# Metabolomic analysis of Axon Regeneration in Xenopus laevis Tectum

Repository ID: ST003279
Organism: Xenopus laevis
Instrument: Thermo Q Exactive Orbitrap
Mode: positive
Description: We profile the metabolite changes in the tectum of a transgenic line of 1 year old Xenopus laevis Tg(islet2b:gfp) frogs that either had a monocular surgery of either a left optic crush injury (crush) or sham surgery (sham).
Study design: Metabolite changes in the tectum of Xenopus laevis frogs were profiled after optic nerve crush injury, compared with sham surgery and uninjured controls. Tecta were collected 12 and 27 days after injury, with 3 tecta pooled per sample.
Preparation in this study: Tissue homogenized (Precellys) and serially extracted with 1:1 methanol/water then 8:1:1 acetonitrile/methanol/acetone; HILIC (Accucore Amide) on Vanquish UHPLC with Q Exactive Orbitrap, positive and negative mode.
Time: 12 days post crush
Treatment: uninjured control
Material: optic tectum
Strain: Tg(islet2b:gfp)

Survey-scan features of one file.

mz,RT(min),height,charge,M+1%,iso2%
243.1827,5.19,9.4e5,-,-,-
81.9883,5.19,9.2e5,-,-,-
106.9507,5.19,9.2e5,-,-,-
100.1123,5.19,8.9e5,1,9,-
122.9244,5.19,7.9e5,-,-,-
242.9248,5.19,7.9e5,-,-,-
176.1641,5.19,7.5e5,-,-,-
174.9376,5.19,7.2e5,-,-,-
158.9637,5.19,6.8e5,-,-,-
232.1149,5.19,6.6e5,1,6,-
166.0859,5.19,6.4e5,-,-,-
111.0918,5.19,6.3e5,-,-,-
182.0856,5.19,5.9e5,-,-,-
332.3302,5.19,5.6e5,-,-,-
253.2115,5.19,5.4e5,-,-,-
258.8987,5.19,5.3e5,-,-,-
190.9114,5.19,5.2e5,-,-,-
97.0399,5.19,5.1e5,-,-,-
188.9532,5.19,5.1e5,-,-,-
121.9743,5.19,5.0e5,-,-,-
323.2241,5.19,4.9e5,-,-,-
150.0580,5.19,4.8e5,-,-,-
265.1110,5.19,4.7e5,-,-,-
137.1184,5.19,4.6e5,-,-,-
226.9508,5.19,4.5e5,-,-,-
82.0530,5.19,4.5e5,-,-,-
256.9402,5.19,4.4e5,-,-,-
256.2991,5.19,4.4e5,-,-,-
96.9221,5.19,4.2e5,-,-,-
273.1664,5.19,4.2e5,-,-,-
304.2991,5.19,3.9e5,-,-,-
298.3095,5.19,3.8e5,-,-,-
203.2226,5.19,3.8e5,-,-,-
172.9794,5.19,3.7e5,-,-,-
245.1798,5.19,3.6e5,-,-,-
112.8957,5.19,3.5e5,-,-,-
196.2055,5.19,3.4e5,-,-,-
222.1694,5.19,3.2e5,-,-,-
198.0594,5.19,3.1e5,-,-,-
146.0185,5.19,3.0e5,-,-,-
120.1019,5.19,3.0e5,-,-,-
120.9661,5.19,2.9e5,-,-,-
90.0917,5.19,2.8e5,-,-,-
232.8960,5.19,2.8e5,-,-,-
125.1072,5.19,2.8e5,-,-,-
86.0969,5.19,2.7e5,-,-,-
97.0763,5.19,2.6e5,-,-,-
91.1136,5.19,2.6e5,-,-,-
202.1796,5.19,2.6e5,-,-,-
313.1976,5.19,2.6e5,-,-,-
240.9664,5.19,2.6e5,-,-,-
272.9141,5.19,2.6e5,-,-,-
80.9935,5.19,2.5e5,-,-,-
233.0780,5.19,2.5e5,-,-,-
204.9271,5.19,2.5e5,-,-,-
176.0653,5.19,2.5e5,-,-,-
147.9768,5.19,2.5e5,-,-,-
205.1906,5.19,2.4e5,-,-,-
278.0664,5.19,2.4e5,-,-,-
522.3542,5.19,2.4e5,1,32,-
318.2912,5.19,2.3e5,-,-,-
130.1589,5.19,2.3e5,-,-,-
148.1329,5.19,2.1e5,-,-,-
114.8928,5.19,2.0e5,-,-,-
114.1277,5.19,2.0e5,-,-,-
329.1715,5.19,1.9e5,-,-,-
203.1750,5.19,1.9e5,-,-,-
496.3386,5.19,1.9e5,-,-,-
216.9221,5.19,1.9e5,-,-,-
250.2005,5.19,1.9e5,-,-,-
182.1899,5.19,1.8e5,-,-,-
308.2422,5.19,1.8e5,-,-,-
324.9275,5.19,1.8e5,-,-,-
300.3252,5.19,1.7e5,-,-,-
365.1563,5.19,1.7e5,-,-,-
494.3225,5.19,1.7e5,-,-,-
182.0808,5.19,1.7e5,-,-,-
80.9484,5.19,1.7e5,-,-,-
277.1039,5.19,1.6e5,-,-,-
279.0926,5.19,1.6e5,-,-,-
243.0987,5.19,1.6e5,-,-,-
215.1249,5.19,1.6e5,-,-,-
340.9013,5.19,1.5e5,-,-,-
88.1125,5.19,1.5e5,-,-,-
248.8699,5.19,1.5e5,-,-,-
310.9119,5.19,1.5e5,-,-,-
104.7046,5.19,1.5e5,-,-,-
106.0394,5.19,1.4e5,-,-,-
360.3611,5.19,1.4e5,-,-,-
212.1487,5.19,1.3e5,-,-,-
289.1403,5.19,1.3e5,-,-,-
124.9225,5.19,1.3e5,-,-,-
271.1297,5.19,1.3e5,-,-,-
217.1041,5.19,1.2e5,-,-,-
98.9192,5.19,1.2e5,-,-,-
123.9713,5.19,1.2e5,-,-,-
326.8857,5.19,1.2e5,-,-,-
255.1558,5.19,1.1e5,-,-,-
134.0809,5.19,1.0e5,-,-,-
85.0765,5.19,1.0e5,-,-,-
121.0161,5.26,2.5e5,1,6,12
132.0029,5.35,4.7e5,-,-,-
138.1216,5.35,4.2e5,-,-,-
113.1073,5.35,1.8e5,-,-,-
116.1069,5.35,1.8e5,-,-,-
144.9817,5.35,1.7e5,-,-,-
132.1016,5.35,1.5e5,-,-,-
118.1225,5.35,1.4e5,-,-,-
146.0184,5.35,1.3e5,-,-,-
273.1662,5.35,1.1e5,1,16,-
100.1122,5.35,1.1e5,-,-,-
226.9507,5.40,4.7e5,-,-,-
83.0608,5.40,3.9e5,-,-,-
106.0457,5.40,2.9e5,-,-,-
158.9636,5.40,2.9e5,-,-,-
105.1041,5.40,2.7e5,-,-,-
90.9769,5.40,2.6e5,-,-,-
240.9663,5.40,2.2e5,1,4,-
172.9792,5.40,1.9e5,-,-,-
79.9901,5.70,1.3e5,-,-,-
104.1070,5.98,5.9e5,-,-,-
104.1071,6.00,8.9e5,-,-,-
284.3301,6.05,2.3e5,1,20,2
105.0424,6.07,3.8e5,1,5,-
105.1104,6.17,1.3e5,1,4,-
79.9901,6.17,1.1e5,-,-,-
104.1071,6.22,7.4e5,-,-,-
105.0424,6.28,6.4e5,-,-,-
74.0969,6.28,1.1e5,-,-,-
79.9901,6.33,2.1e5,-,-,-
104.1071,6.54,6.9e5,1,1,1
105.1104,6.55,1.4e5,1,5,-
104.1071,6.59,6.6e5,1,1,1
104.1071,6.64,8.4e5,-,-,-
284.3301,6.64,2.4e5,1,20,-
105.0424,6.71,4.2e5,1,4,-
104.1071,6.83,4.3e5,-,-,-
74.0969,6.90,1.3e5,1,4,-
104.1071,6.96,9.9e5,1,5,-
284.3301,7.04,2.4e5,1,20,2
105.0424,7.11,1.0e5,-,-,-
104.1071,7.18,7.2e5,1,9,-
284.3301,7.25,2.2e5,-,-,-
105.1104,7.25,1.8e5,-,-,-
74.0969,7.25,1.8e5,1,5,-
79.9901,7.25,1.2e5,-,-,-
83.0608,7.25,1.0e5,1,5,-
105.1104,7.46,2.7e5,1,2,-
284.3301,7.46,2.5e5,1,19,2
79.9901,7.46,1.6e5,-,-,-
83.0607,7.46,1.4e5,1,4,-
104.1070,7.50,9.5e5,1,1,1
104.1071,7.58,5.1e5,-,-,-
284.3302,7.64,2.0e5,1,20,-
104.1071,7.69,4.1e5,-,-,-
284.3300,7.76,2.6e5,1,21,2
105.1104,7.76,1.5e5,1,4,-
74.0969,7.76,1.5e5,1,4,-
102.0915,7.76,1.2e5,1,5,-
104.1070,7.79,7.4e5,1,1,1
104.1071,7.92,3.8e5,1,2,1
105.1104,7.95,1.7e5,1,3,-
102.0915,7.95,1.4e5,1,6,-
74.0969,7.95,1.2e5,1,4,-
284.3301,7.95,1.1e5,1,19,-
105.1104,8.07,1.6e5,1,4,-
74.0969,8.11,1.3e5,1,5,-
284.3301,8.13,1.1e5,1,19,-
102.0915,8.14,1.2e5,-,-,-
105.0424,8.26,1.9e5,-,-,-
104.1070,8.30,2.0e5,-,-,-
105.0423,8.35,2.3e5,-,-,-
79.9901,8.40,1.1e5,-,-,-
284.3301,8.40,1.1e5,1,21,2
74.0969,8.61,1.9e5,1,5,-
284.3300,8.61,1.6e5,1,18,2
102.0914,8.61,1.5e5,1,5,2
104.1069,8.63,3.8e5,-,-,-
105.0424,8.70,3.5e5,-,-,-
104.1071,8.91,9.1e5,1,5,-
102.0915,8.98,1.4e5,1,7,-
102.0915,9.05,1.6e5,-,-,-
284.3300,9.05,1.4e5,1,20,-
83.0608,9.05,1.1e5,-,-,-
74.0969,9.19,1.2e5,1,5,-
104.1070,9.24,7.8e5,-,-,-
284.3300,9.56,1.3e5,1,18,-
104.1070,9.82,2.1e5,-,-,-
102.0915,9.90,1.4e5,1,5,-
105.0424,9.97,4.6e5,1,4,-
105.0424,10.06,1.7e5,1,14,-
284.3300,10.13,1.2e5,1,19,-
105.0424,10.25,6.8e5,1,5,-
74.0969,10.25,1.7e5,1,5,-
79.9901,10.25,1.2e5,-,-,-
105.1104,10.25,1.1e5,1,3,-
104.1071,10.32,3.0e5,-,-,-
105.0424,10.53,6.5e5,1,4,-
102.0915,10.53,2.2e5,1,4,-
83.0607,10.53,1.1e5,-,-,-
104.1071,10.72,3.7e5,-,-,-
105.0424,10.88,4.4e5,1,10,-
284.3302,10.88,2.0e5,1,17,-
113.1073,10.88,1.7e5,-,-,-
208.0387,10.90,1.9e5,-,-,-
102.0915,10.93,2.8e5,-,-,-
74.0969,10.93,2.8e5,-,-,-
83.0608,10.93,2.2e5,-,-,-
104.1070,11.35,1.9e5,-,-,-
102.0915,11.37,2.2e5,1,4,-
83.0608,11.37,1.6e5,-,-,-
104.1071,11.44,1.8e5,-,-,-
104.1071,11.48,4.2e5,-,-,-
113.1073,11.48,1.4e5,-,-,-
102.0915,11.49,3.4e5,1,4,-
83.0608,11.49,1.4e5,1,4,-
104.1070,11.53,2.7e5,-,-,-
113.1073,11.60,1.8e5,-,-,-
74.0969,11.61,1.4e5,-,-,-
113.1073,11.74,3.9e5,1,6,-
83.0607,11.74,2.4e5,1,4,-
273.1662,11.74,1.8e5,1,13,-
313.1973,11.74,1.6e5,1,16,-
105.1104,11.74,1.4e5,1,4,-
86.0968,11.74,1.2e5,1,5,-
208.0386,11.74,1.2e5,-,-,-
111.0917,11.74,1.2e5,1,6,-
104.1071,11.77,3.6e5,-,-,-
102.0915,11.82,4.6e5,1,5,-
105.0424,11.82,4.3e5,-,-,-
83.0608,11.82,1.1e5,-,-,-
104.1071,11.96,7.8e5,-,-,-
284.3301,11.96,5.6e5,1,21,2
113.1073,11.96,2.9e5,1,8,-
74.0969,11.96,2.7e5,-,-,-
273.1662,11.96,2.2e5,1,13,-
144.9817,11.96,1.3e5,1,4,45
203.1748,11.96,1.3e5,1,10,-
104.1070,12.00,9.3e5,-,-,-
74.0969,12.00,3.3e5,-,-,-
284.3301,12.09,9.8e5,1,19,2
83.0607,12.09,6.5e5,1,5,-
105.1104,12.09,6.4e5,1,2,-
86.0968,12.09,4.6e5,1,5,-
102.1279,12.09,3.1e5,1,7,-
273.1662,12.09,3.0e5,1,14,-
79.9901,12.09,3.0e5,-,-,-
313.1973,12.09,2.0e5,1,16,-
111.0917,12.09,1.8e5,1,6,-
203.1748,12.09,1.8e5,1,10,-
95.0606,12.09,1.6e5,-,-,-
88.1124,12.09,1.5e5,1,4,-
106.0457,12.09,1.2e5,-,-,-
75.1003,12.09,1.1e5,-,-,-
208.0387,12.09,1.1e5,1,9,-
255.1557,12.09,1.1e5,1,11,-
217.1039,12.09,1.0e5,1,11,-
105.0424,12.12,3.5e5,-,-,-
74.0969,12.14,3.1e5,-,-,-
102.0914,12.14,1.8e5,-,-,-
104.1070,12.16,7.7e5,-,-,-
144.9817,12.19,1.1e5,-,-,-
102.0914,12.24,4.3e5,-,-,-
284.3300,12.30,6.4e5,1,21,2
273.1661,12.30,1.7e5,1,11,-
113.1073,12.30,1.5e5,1,9,-
313.1973,12.30,1.1e5,1,14,-
203.1747,12.30,1.0e5,-,-,-
74.0969,12.33,9.6e5,1,4,-
86.0968,12.33,2.1e5,1,5,-
102.1279,12.33,1.8e5,1,6,-
83.0607,12.33,1.8e5,1,5,-
79.9901,12.33,1.5e5,-,-,-
74.0969,12.49,6.0e5,-,-,-
105.0424,12.49,4.3e5,-,-,-
113.1073,12.49,1.4e5,1,9,-
102.0915,12.54,4.8e5,-,-,-
105.1104,12.54,3.3e5,1,4,-
86.0967,12.54,2.1e5,-,-,-
83.0607,12.54,1.7e5,1,6,-
102.1278,12.54,1.6e5,1,7,-
79.9901,12.54,1.3e5,-,-,-
104.1070,12.57,7.2e5,1,1,2
102.0914,12.57,1.6e5,-,-,-
86.0968,12.66,1.3e5,-,-,-
74.0969,12.68,8.8e5,-,-,-
102.0915,12.68,5.2e5,-,-,-
74.0969,12.75,1.1e6,1,4,-
284.3301,12.75,1.1e6,1,21,2
86.0968,12.75,4.5e5,1,6,-
105.1104,12.75,4.2e5,1,2,-
273.1662,12.75,2.0e5,1,12,-
83.0608,12.75,1.9e5,1,5,-
332.3299,12.75,1.6e5,1,24,3
203.1748,12.75,1.5e5,1,12,-
113.1073,12.75,1.4e5,-,-,-
88.1124,12.75,1.4e5,1,6,-
298.3094,12.75,1.2e5,1,21,2
304.2988,12.75,1.1e5,1,20,-
313.1974,12.75,1.1e5,1,19,-
79.9901,12.75,1.0e5,-,-,-
102.1279,12.87,1.5e5,1,7,-
83.0608,12.87,1.1e5,-,-,-
102.0915,12.89,3.6e5,-,-,-
102.0915,12.99,3.1e5,-,-,-
74.0969,13.01,5.1e5,-,-,-
88.1124,13.06,4.2e5,1,5,-
102.1279,13.06,3.4e5,1,9,-
83.0608,13.06,2.4e5,-,-,-
273.1662,13.06,1.5e5,1,14,-
352.1811,13.06,1.5e5,1,25,-
79.9901,13.06,1.4e5,-,-,-
118.1225,13.06,1.1e5,-,-,-
104.1069,13.10,1.1e6,-,-,-
102.1279,13.15,5.3e5,1,6,2
83.0608,13.15,3.1e5,1,5,-
79.9901,13.15,2.3e5,-,-,-
332.3299,13.17,3.0e5,1,23,-
273.1662,13.17,2.7e5,1,15,-
113.1073,13.17,2.2e5,1,7,-
304.2987,13.17,1.8e5,1,25,-
118.1225,13.17,1.6e5,1,6,-
313.1974,13.17,1.5e5,1,17,-
261.1299,13.17,1.0e5,1,13,-
305.1560,13.17,1.0e5,1,8,-
217.1040,13.17,1.0e5,-,-,-
105.1104,13.22,6.9e5,-,-,-
88.1124,13.31,1.0e6,1,5,-
102.1279,13.31,6.4e5,1,7,8
83.0608,13.31,3.5e5,-,-,-
118.1226,13.31,2.7e5,-,-,-
103.0949,13.31,1.5e5,1,14,-
95.0607,13.31,1.2e5,-,-,-
203.1748,13.36,7.3e5,1,11,-
332.3300,13.36,6.3e5,1,24,-
298.3094,13.36,5.7e5,1,20,-
146.1171,13.36,5.4e5,1,9,-
352.1812,13.36,5.3e5,1,24,-
273.1663,13.36,4.5e5,1,11,-
282.3146,13.36,4.3e5,1,20,4
279.0923,13.36,4.2e5,1,17,-
304.2988,13.36,3.8e5,1,23,-
118.1226,13.36,3.7e5,1,6,-
113.1073,13.36,3.6e5,1,10,-
256.2990,13.36,3.0e5,1,20,-
167.1538,13.36,3.0e5,1,12,14
300.3250,13.36,2.5e5,1,19,-
324.1500,13.36,2.4e5,1,20,-
353.1441,13.36,2.3e5,1,22,-
263.0880,13.36,2.3e5,1,18,-
205.1904,13.36,2.1e5,1,10,-
217.1040,13.36,1.8e5,-,-,-
313.1974,13.36,1.8e5,1,18,-
144.9817,13.36,1.8e5,1,6,46
116.1070,13.36,1.7e5,-,-,-
132.1017,13.36,1.7e5,1,9,11
155.1440,13.36,1.5e5,-,-,-
360.3612,13.36,1.5e5,1,24,-
296.2937,13.36,1.4e5,1,21,-
337.1452,13.36,1.2e5,-,-,-
305.1560,13.36,1.2e5,-,-,-
119.1178,13.36,1.2e5,-,-,-
261.1300,13.36,1.1e5,1,14,-
125.1072,13.36,1.1e5,-,-,-
215.1247,13.36,1.0e5,-,-,-
332.3300,13.43,5.3e5,1,27,3
298.3094,13.43,4.6e5,1,18,-
146.1172,13.43,4.4e5,-,-,-
273.1663,13.43,3.9e5,1,13,-
83.0608,13.43,3.7e5,1,4,-
282.3146,13.43,3.7e5,1,20,-
304.2988,13.43,3.5e5,1,24,-
352.1812,13.43,3.4e5,1,24,-
118.1226,13.43,3.2e5,-,-,-
256.2990,13.43,2.8e5,-,-,-
167.1538,13.43,2.7e5,1,11,-
87.1002,13.43,2.2e5,-,-,-
75.1003,13.43,2.1e5,-,-,-
263.0880,13.43,2.0e5,1,16,-
353.1441,13.43,2.0e5,1,26,-
300.3251,13.43,1.9e5,1,22,-
103.0949,13.43,1.9e5,-,-,-
313.1974,13.43,1.8e5,1,23,-
95.0607,13.43,1.6e5,-,-,-
111.0917,13.43,1.5e5,-,-,-
116.1070,13.43,1.5e5,-,-,-
324.1501,13.43,1.5e5,-,-,-
217.1040,13.43,1.5e5,1,11,-
205.1905,13.43,1.4e5,-,-,-
305.1561,13.43,1.4e5,-,-,-
261.1300,13.43,1.3e5,1,12,-
360.3612,13.43,1.3e5,1,30,-
100.1123,13.43,1.2e5,-,-,-
277.1132,13.43,1.0e5,-,-,-
86.0967,13.46,2.0e5,-,-,-
203.1748,13.52,8.1e5,1,10,-
352.1811,13.52,7.2e5,1,22,3
146.1171,13.52,6.8e5,1,8,3
332.3299,13.52,6.8e5,1,25,3
298.3093,13.52,6.7e5,1,19,2
